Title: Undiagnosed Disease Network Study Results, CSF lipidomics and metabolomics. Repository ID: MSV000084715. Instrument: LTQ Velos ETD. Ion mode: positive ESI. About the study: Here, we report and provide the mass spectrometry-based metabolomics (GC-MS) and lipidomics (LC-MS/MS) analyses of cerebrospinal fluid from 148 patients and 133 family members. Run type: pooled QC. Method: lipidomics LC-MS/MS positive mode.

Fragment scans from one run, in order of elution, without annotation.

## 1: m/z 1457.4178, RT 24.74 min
1423.024:54
1409.383:100
1408.539:77
1407.252:17
1335.319:46
1334.572:26
504.134:18
503.158:24
429.138:34
355.164:19

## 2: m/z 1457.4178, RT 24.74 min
1422.240:16
1408.503:100
1407.772:96
1406.534:15
503.154:46
430.127:29
429.113:43
356.141:19
355.091:53
341.110:21

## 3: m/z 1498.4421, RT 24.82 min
1481.213:75
1480.594:100
1462.731:60
1455.296:65
1452.144:55
1440.212:72
1413.385:47
1410.283:77
1014.021:86
871.665:61

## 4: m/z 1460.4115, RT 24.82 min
1443.012:10
1424.998:16
1411.132:34
1353.114:20
1352.199:11
1337.164:100
1336.415:19
1323.086:14
1248.885:10
355.028:6

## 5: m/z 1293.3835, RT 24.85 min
503.027:29
447.064:42
446.108:35
444.967:52
429.089:66
371.075:83
357.068:39
355.009:100
341.025:44
324.932:25

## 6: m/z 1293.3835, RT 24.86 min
519.200:28
446.186:34
445.147:88
430.134:24
429.182:88
371.105:100
356.062:33
355.076:83
341.061:57
281.059:31

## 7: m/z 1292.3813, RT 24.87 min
1233.914:10
519.218:20
503.146:18
445.185:88
429.045:88
371.091:80
355.023:100
341.015:50
325.008:28
281.157:23

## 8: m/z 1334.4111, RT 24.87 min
1317.479:33
1276.601:18
1250.203:18
1247.144:100
1246.170:53
1172.992:28
1159.031:44
1098.836:26
969.447:16
915.429:15

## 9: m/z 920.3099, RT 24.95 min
355.070:11
299.062:17
295.103:19
281.051:44
239.095:20
225.043:44
221.084:100
207.032:32
149.045:33
147.066:22

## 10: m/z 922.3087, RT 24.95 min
281.051:36
239.095:20
225.043:47
223.081:18
222.085:22
221.084:100
207.033:36
184.073:86
149.045:43
147.066:24

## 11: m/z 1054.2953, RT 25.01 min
415.036:33
359.029:29
355.070:100
341.018:67
299.061:44
281.051:99
225.043:27
221.084:84
149.045:40
147.065:32

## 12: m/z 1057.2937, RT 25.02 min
1040.220:38
505.135:35
504.068:45
430.083:42
429.070:38
357.031:72
356.026:86
355.095:100
281.964:37
281.000:62

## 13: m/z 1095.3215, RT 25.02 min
1091.037:94
1077.705:33
1067.593:48
1066.704:65
1054.771:49
1048.456:58
980.753:75
785.802:100
687.582:67
439.168:66

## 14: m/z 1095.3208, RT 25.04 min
1088.912:14
1080.608:23
1077.850:19
1075.927:100
1074.958:19
1047.376:16
1045.944:15
979.731:24
885.637:13
465.363:12

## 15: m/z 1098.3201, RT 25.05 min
1089.442:66
1081.324:87
1080.018:46
1076.099:50
1074.956:58
1074.097:64
1048.670:49
1040.693:72
1039.841:100
625.602:38

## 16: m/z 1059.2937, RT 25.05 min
1059.293:100
505.179:11
432.171:9
431.134:10
358.047:13
357.044:22
356.081:17
355.134:15
283.097:9
281.042:9

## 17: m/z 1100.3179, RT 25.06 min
1090.953:18
1084.896:17
1076.800:39
1074.983:100
1054.401:17
1046.805:18
1041.880:23
1040.803:79
917.945:27
916.932:23

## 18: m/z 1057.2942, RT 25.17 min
1040.230:36
505.000:32
504.263:32
503.112:32
357.059:66
356.142:74
355.097:100
282.959:35
282.077:31
281.090:52

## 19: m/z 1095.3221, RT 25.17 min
1078.059:32
1076.953:27
1074.907:100
1061.939:35
1013.279:14
964.610:16
818.772:15
817.273:24
815.850:13
349.246:29

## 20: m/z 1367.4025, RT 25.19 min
446.140:29
445.136:53
431.060:33
430.136:42
429.079:61
371.061:49
356.033:41
355.021:100
341.051:37
324.976:31

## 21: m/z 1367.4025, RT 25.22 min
445.980:33
445.218:59
430.163:56
429.182:73
372.187:36
371.175:84
356.042:31
355.096:100
341.031:38
324.969:23

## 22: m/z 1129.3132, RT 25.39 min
359.028:32
355.070:74
342.018:31
341.017:70
299.062:30
281.051:84
225.043:31
221.084:100
149.045:42
147.066:36

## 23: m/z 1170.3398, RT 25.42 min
1152.915:49
1150.060:100
1144.269:59
1143.495:11
1119.563:24
1117.018:51
1113.795:61
1112.766:16
830.761:92
311.321:66

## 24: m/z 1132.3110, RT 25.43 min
1115.274:36
505.170:29
432.086:42
431.105:100
430.084:58
429.107:58
357.037:69
356.053:50
355.077:67
281.065:31

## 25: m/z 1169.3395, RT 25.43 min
1151.539:100
1130.395:18
1126.822:67
1119.822:27
1113.998:26
1095.878:17
1078.426:70
1012.756:69
824.650:21
601.706:19

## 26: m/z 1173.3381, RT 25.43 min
1145.557:42
1114.580:69
1095.759:63
1088.445:85
1010.994:100
918.573:41
904.544:38
838.718:92
721.538:38
618.328:43

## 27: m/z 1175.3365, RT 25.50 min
1161.656:32
1157.185:100
1135.702:31
1134.480:33
1115.825:62
1077.815:34
988.032:29
921.871:24
892.660:27
867.893:24

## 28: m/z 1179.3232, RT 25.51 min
1172.041:25
1162.821:100
1149.255:28
1143.696:33
1141.608:30
1135.790:44
1134.675:22
1121.980:41
1121.035:30
1118.131:35

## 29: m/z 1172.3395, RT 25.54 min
1162.844:100
1154.856:73
1153.985:97
1148.898:57
1135.809:51
1129.677:65
1126.909:59
1124.337:61
1119.533:60
1049.860:71

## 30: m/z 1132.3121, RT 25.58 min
1115.106:46
1113.872:29
432.116:40
431.162:70
430.093:100
429.177:80
358.005:29
357.111:48
356.173:47
355.018:63

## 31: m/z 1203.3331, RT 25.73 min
355.070:60
341.018:77
299.062:37
285.010:31
281.051:96
225.043:49
221.084:100
207.032:34
149.045:53
147.066:35

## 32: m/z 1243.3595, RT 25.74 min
1226.889:54
1226.022:100
1213.843:9
1208.795:9
1208.014:12
1207.248:7
1192.712:8
1186.713:8
1185.807:13
1184.463:21

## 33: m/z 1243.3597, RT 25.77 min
1240.477:26
1227.056:28
1225.811:100
1224.841:78
1218.399:24
1209.866:20
1198.645:20
1191.079:20
1181.542:43
837.315:24

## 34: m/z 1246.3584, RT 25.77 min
1229.217:71
1227.929:100
1223.409:83
1212.837:59
1206.904:41
1205.471:68
1196.045:53
1192.735:53
1186.373:71
678.496:85

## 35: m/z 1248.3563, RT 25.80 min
1243.198:53
1239.628:36
1233.605:37
1230.557:54
1212.553:100
1209.000:60
1198.679:35
1193.546:72
1189.881:38
1158.929:63

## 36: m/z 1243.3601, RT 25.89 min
1228.057:57
1227.108:72
1220.399:62
1218.448:71
1214.419:100
1207.234:52
1204.882:46
1196.082:92
1112.828:49
1002.218:41

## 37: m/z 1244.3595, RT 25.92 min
1226.863:90
1225.919:100
1207.390:18
1204.887:7
1192.364:8
1186.138:8
1159.791:9
1159.173:9
1112.370:9
987.778:10

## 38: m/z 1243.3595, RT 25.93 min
1225.890:90
1224.916:100
1215.833:7
1207.066:12
1201.118:10
1193.300:6
1184.001:11
1111.001:8
1098.287:5
1053.851:6

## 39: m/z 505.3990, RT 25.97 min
505.397:100
497.519:20
496.853:38
488.342:23
487.424:42
449.316:66
416.936:18
283.128:20
281.055:15
253.002:48

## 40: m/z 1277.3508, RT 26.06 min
355.070:65
341.017:53
299.062:39
282.051:31
281.051:92
225.043:49
221.084:100
207.032:31
149.045:51
147.065:31

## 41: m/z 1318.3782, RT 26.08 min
1302.283:43
1301.036:100
1288.493:21
1282.891:39
1268.564:22
1265.277:27
1263.883:23
1257.225:39
1201.829:27
1036.898:54

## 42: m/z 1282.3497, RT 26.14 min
1282.354:100
505.073:5
433.089:5
432.072:5
431.096:9
430.092:5
358.067:4
357.037:7
356.054:6
355.047:6

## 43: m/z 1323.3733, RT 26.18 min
1305.735:52
1304.862:100
1285.864:39
1281.046:47
1280.056:48
1268.130:41
1265.881:63
1255.764:47
1236.771:36
741.551:47

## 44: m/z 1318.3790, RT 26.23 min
1303.174:56
1302.398:100
1286.616:23
1283.295:24
1279.153:23
1263.317:36
1260.671:80
1204.435:25
1120.237:28
1089.803:22

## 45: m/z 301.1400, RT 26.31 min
283.346:26
264.808:12
255.215:12
245.117:49
240.171:100
220.147:16
203.099:17
183.180:10
157.189:11
105.962:19

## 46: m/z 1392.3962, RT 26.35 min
1376.046:13
1375.154:100
1357.954:15
1352.635:35
1334.004:15
1143.019:35
1111.553:15
1108.800:73
905.545:13
619.780:85

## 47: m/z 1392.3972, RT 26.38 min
1390.786:37
1375.234:70
1373.921:100
1363.350:76
1355.832:72
1336.615:44
1333.046:44
1330.198:35
1326.899:75
1311.071:97

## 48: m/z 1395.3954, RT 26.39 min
1378.376:29
1377.493:30
1368.548:28
1342.985:19
1334.986:100
1306.672:85
1262.855:31
1167.338:29
1144.188:43
829.686:20

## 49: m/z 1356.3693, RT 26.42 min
1356.355:100
506.085:3
432.048:7
431.056:9
430.078:7
429.115:6
358.122:4
357.084:8
356.054:6
355.059:7

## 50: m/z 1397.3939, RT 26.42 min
1381.067:55
1379.875:85
1371.212:57
1364.133:75
1361.037:100
1345.366:95
1344.067:72
1340.037:76
1311.877:100
962.360:62

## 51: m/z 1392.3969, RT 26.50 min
1386.776:29
1377.095:100
1376.164:28
1374.118:23
1357.682:30
1337.018:35
1333.633:27
1327.038:24
1263.238:23
1108.372:27

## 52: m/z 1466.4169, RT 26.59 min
1452.331:50
1450.036:41
1449.283:51
1448.204:48
1431.066:32
1426.042:33
1416.280:30
1407.156:100
1359.872:38
1074.430:41

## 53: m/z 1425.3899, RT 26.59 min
355.070:50
341.018:72
299.062:39
281.051:100
266.999:33
225.043:60
221.084:97
207.032:42
149.045:63
147.066:40

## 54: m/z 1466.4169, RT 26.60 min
1450.101:100
1449.263:70
1448.250:67
1435.138:23
1418.286:34
1416.976:39
1408.911:26
1147.639:21
1146.863:31
1040.566:24

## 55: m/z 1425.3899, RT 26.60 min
355.070:51
341.018:77
299.062:39
281.051:100
266.999:35
225.043:48
221.084:99
207.032:43
149.045:52
147.066:35

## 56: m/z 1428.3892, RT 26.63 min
505.104:43
504.151:41
431.056:89
430.057:69
429.042:100
357.076:52
356.087:49
355.073:80
342.001:30
341.012:56

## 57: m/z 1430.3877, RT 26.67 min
1109.414:51
760.135:51
712.616:48
626.870:48
358.082:50
341.014:79
281.051:100
260.261:53
221.085:98
149.046:63

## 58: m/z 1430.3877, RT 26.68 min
505.066:42
433.086:44
432.016:69
431.025:100
430.027:73
429.032:70
357.025:66
356.067:43
355.038:75
342.966:41

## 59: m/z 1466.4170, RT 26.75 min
1466.420:100
1450.979:18
1449.885:18
1448.958:13
1431.619:13
1408.034:11
1404.303:15
1149.137:9
928.937:10
639.902:15

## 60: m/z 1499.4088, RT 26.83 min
355.069:43
341.018:65
299.062:40
281.051:89
266.999:34
225.043:56
221.084:100
207.033:43
149.045:61
147.066:32

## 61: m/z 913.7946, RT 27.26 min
622.188:100
296.794:87
176.228:86
127.985:80

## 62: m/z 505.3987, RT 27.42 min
496.974:30
488.381:38
487.474:37
417.084:17
283.023:32
282.108:20
281.088:19
268.955:26
254.066:15
252.961:100

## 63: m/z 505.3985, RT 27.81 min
505.395:100
496.984:50
488.350:41
487.366:62
447.392:33
445.246:24
407.286:22
282.268:26
281.152:25
253.069:43

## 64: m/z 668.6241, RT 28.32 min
659.731:4
651.613:9
650.561:14
633.406:3
613.325:4
371.326:73
370.352:100
369.344:39
311.387:4
283.200:4

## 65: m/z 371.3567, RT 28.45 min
289.271:45
288.257:50
260.217:52
259.269:45
258.237:53
245.214:48
244.229:100
234.216:46
162.168:47
148.131:43

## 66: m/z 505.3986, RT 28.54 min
505.393:100
497.520:27
496.843:36
488.429:30
487.502:44
446.409:12
445.377:14
364.426:31
269.139:12
253.061:16

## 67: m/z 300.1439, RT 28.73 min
283.338:100
282.268:77
269.325:20
258.095:25
254.089:12
245.036:72
238.154:12
188.991:27
171.129:42
86.081:18

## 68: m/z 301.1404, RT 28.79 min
301.249:1
301.200:1
301.186:1
301.145:100
301.043:1

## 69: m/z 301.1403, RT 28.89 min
301.136:100
282.912:5
255.225:1
245.240:1
241.141:1
240.193:18
227.213:2
213.084:1
209.163:1
169.099:1

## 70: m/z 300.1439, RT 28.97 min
283.031:100
248.274:45
243.153:88
240.193:76
232.260:58
230.220:89
229.177:76
216.256:80
190.234:72
160.163:51

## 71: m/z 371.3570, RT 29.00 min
288.224:46
274.218:49
260.242:69
259.241:46
258.186:67
244.196:100
243.178:42
216.160:43
204.163:42
162.115:40

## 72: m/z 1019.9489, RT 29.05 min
737.665:30
731.591:14
717.658:4
697.609:4
689.613:4
663.664:4
651.550:30
649.561:12
369.292:100
363.282:4

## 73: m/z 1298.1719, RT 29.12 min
1278.969:87
1142.560:100
984.413:77
845.891:75
833.856:74
667.231:77
414.441:86
316.936:70
304.042:77
156.940:71

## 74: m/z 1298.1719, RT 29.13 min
1280.867:34
1280.033:25
1278.910:100
1267.009:17
1262.810:19
1253.518:11
1250.971:14
1248.894:27
1240.155:30
1237.873:18

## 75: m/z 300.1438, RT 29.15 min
282.295:39
245.096:35
243.305:12
240.022:100
229.258:22
218.276:28
215.189:65
204.171:24
164.021:17
81.031:30

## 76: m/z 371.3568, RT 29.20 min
289.317:60
260.258:64
259.281:79
245.202:72
244.217:100
234.208:66
190.236:59
176.141:57
136.135:58
135.153:53

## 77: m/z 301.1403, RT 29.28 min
283.145:9
259.143:7
258.116:8
245.102:27
242.299:14
241.291:8
240.300:100
227.185:4
208.197:6
173.178:11

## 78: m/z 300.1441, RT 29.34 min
300.148:100
284.232:7
282.961:18
282.157:8
256.281:4
244.989:9
240.152:17
226.122:5
214.924:11
111.120:7

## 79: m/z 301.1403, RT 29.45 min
301.234:1
301.200:1
301.185:1
301.145:100

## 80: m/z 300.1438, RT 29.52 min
284.142:39
283.330:42
273.161:20
245.176:100
241.116:12
239.300:24
194.932:28
189.137:47
170.980:41
137.087:16

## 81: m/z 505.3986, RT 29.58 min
505.405:100
497.080:40
488.387:49
487.347:32
469.069:12
447.158:24
445.154:29
420.994:15
387.330:12
253.007:13

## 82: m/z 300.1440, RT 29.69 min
284.343:32
283.259:100
282.285:59
258.965:13
242.133:8
239.980:6
199.041:7
191.860:15
118.970:5

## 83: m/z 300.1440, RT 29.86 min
283.167:55
281.994:29
245.127:100
243.223:32
241.962:29
241.120:56
240.109:58
197.167:21
187.146:31
163.150:21

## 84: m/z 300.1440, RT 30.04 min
283.091:14
282.220:33
269.256:24
258.123:23
245.065:100
241.197:15
240.081:52
238.093:57
183.013:26
177.923:14

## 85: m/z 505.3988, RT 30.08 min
497.002:92
488.266:68
487.366:100
469.349:45
447.261:62
446.326:39
445.251:74
437.444:21
329.165:23
252.921:27

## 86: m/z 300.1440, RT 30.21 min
284.096:21
283.298:92
282.307:18
254.048:15
245.170:16
243.012:34
240.014:100
142.116:38
109.025:27

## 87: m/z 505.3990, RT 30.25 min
497.012:87
488.264:68
487.292:100
463.306:21
447.149:49
446.483:20
445.315:53
388.807:24
387.128:50
253.083:38

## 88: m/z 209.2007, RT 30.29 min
191.002:91
182.179:37
168.011:1
167.022:49
153.170:7
152.182:3
149.023:100
139.124:29

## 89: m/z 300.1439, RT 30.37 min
283.284:70
272.211:15
245.156:100
240.225:20
186.169:13
171.107:11
168.062:33
143.090:40
137.068:20
106.081:14

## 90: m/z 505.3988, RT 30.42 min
497.029:75
488.344:44
487.410:100
448.148:18
447.258:26
446.533:24
445.196:25
389.082:32
387.271:22
252.880:28

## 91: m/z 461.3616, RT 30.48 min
321.162:31
307.193:40
303.103:100
289.086:96
155.096:66
149.006:12
141.131:92
99.081:50
85.095:41
83.100:12

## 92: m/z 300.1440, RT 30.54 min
286.314:28
283.041:30
282.278:100
266.128:68
254.192:53
245.091:29
243.173:26
232.029:24
222.991:31
217.149:22

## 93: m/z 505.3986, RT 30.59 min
497.022:100
488.448:61
487.652:76
469.124:19
447.229:61
445.066:47
419.954:18
388.894:28
387.119:43
253.028:34

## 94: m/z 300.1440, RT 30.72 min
283.286:100
282.219:27
254.272:33
245.160:52
240.920:21
240.213:62
232.117:18
170.956:30
124.165:18
85.101:33

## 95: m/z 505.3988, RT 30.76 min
497.472:28
496.837:66
488.360:86
487.486:100
469.143:35
447.179:62
446.166:56
445.209:51
420.394:41
253.073:79

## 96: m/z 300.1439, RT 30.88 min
283.337:100
282.247:36
272.103:26
264.118:43
258.018:14
241.044:33
184.922:41
183.075:13
171.107:49
163.172:18

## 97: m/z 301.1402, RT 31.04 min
301.138:100
283.257:2
245.005:4
241.053:2
240.191:13
203.199:1
195.052:1
170.956:1
168.084:1
106.052:1

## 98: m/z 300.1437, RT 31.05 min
283.285:53
271.866:27
270.218:16
245.011:100
243.034:40
240.066:10
203.113:22
182.148:24
177.016:29
138.133:36

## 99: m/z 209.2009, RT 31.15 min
190.987:78
182.183:31
166.981:58
149.002:100
139.132:18
100.135:8
95.092:1

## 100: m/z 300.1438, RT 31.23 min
282.331:71
259.194:24
258.150:44
254.243:19
246.206:22
245.181:100
241.189:25
214.856:34
198.954:31
185.175:25

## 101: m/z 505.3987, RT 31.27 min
497.383:57
496.738:95
488.331:56
487.400:100
469.441:33
447.012:56
445.954:32
445.060:82
387.159:74
253.061:53

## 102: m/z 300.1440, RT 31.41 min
283.095:100
282.298:21
272.098:22
245.018:67
243.118:27
241.031:32
221.092:42
212.906:20
206.038:38
168.172:29

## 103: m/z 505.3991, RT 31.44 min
496.934:100
488.378:38
487.360:72
469.367:23
467.369:24
463.150:20
447.127:54
445.107:73
387.182:23
252.980:24

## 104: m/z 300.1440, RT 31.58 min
283.235:64
258.957:34
258.104:19
245.168:100
186.926:42
170.999:83
168.020:19
161.174:20
136.133:42
108.016:21

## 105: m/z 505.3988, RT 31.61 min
505.393:100
496.839:38
488.400:29
487.351:43
447.227:24
445.388:20
420.300:13
389.074:16
387.130:14
253.089:11

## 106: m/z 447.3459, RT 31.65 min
308.167:32
307.147:22
290.105:100
289.114:70
149.025:8
142.101:53
141.113:98
99.056:27
86.094:11
85.057:35

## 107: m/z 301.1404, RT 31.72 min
283.283:30
273.047:13
253.262:4
245.145:36
240.269:100
230.972:4
171.038:13
143.090:8

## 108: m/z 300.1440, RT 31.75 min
283.269:84
255.247:100
245.018:42
243.008:39
242.216:36
241.214:23
219.264:55
207.219:43
184.036:23
171.197:42

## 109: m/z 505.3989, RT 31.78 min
497.085:100
488.459:63
470.281:16
463.220:25
449.428:20
447.221:51
446.158:19
445.184:34
386.925:41
253.018:27

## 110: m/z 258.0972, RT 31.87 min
241.077:59
240.110:100
216.094:33
215.116:12
201.039:13
200.002:27
199.015:39
198.115:20
189.980:18
91.023:19

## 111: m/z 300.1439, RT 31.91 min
283.044:100
282.108:26
258.252:15
242.114:14
241.188:17
202.022:17
191.190:14
183.082:9
152.102:15
112.124:15

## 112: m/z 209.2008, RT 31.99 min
190.994:95
189.808:1
182.174:34
181.231:1
167.095:41
153.177:4
148.986:100
139.160:20
100.108:12
69.036:1

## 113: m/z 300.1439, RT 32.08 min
283.273:23
282.219:100
254.177:26
245.095:50
240.119:44
211.117:76
206.130:28
197.111:55
184.987:26
123.083:24

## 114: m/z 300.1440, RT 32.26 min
283.030:82
282.227:54
266.238:28
264.162:38
256.243:28
243.095:100
240.233:64
224.914:68
210.176:73
84.042:51

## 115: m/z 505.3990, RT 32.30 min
497.725:33
496.825:66
488.388:100
487.397:64
447.357:58
445.294:68
431.260:23
421.007:30
387.066:43
253.069:27

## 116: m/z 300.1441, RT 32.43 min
245.212:100
240.942:42
239.952:51
188.091:19
172.167:13
133.165:8

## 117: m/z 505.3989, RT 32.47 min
497.050:100
496.323:35
488.459:52
487.435:75
461.014:23
447.317:46
446.308:22
445.246:45
420.487:29
389.162:23

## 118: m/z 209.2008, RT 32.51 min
191.077:77
190.148:5
181.155:2
168.099:1
167.040:43
153.130:4
152.161:2
149.020:100
139.133:23
135.158:2
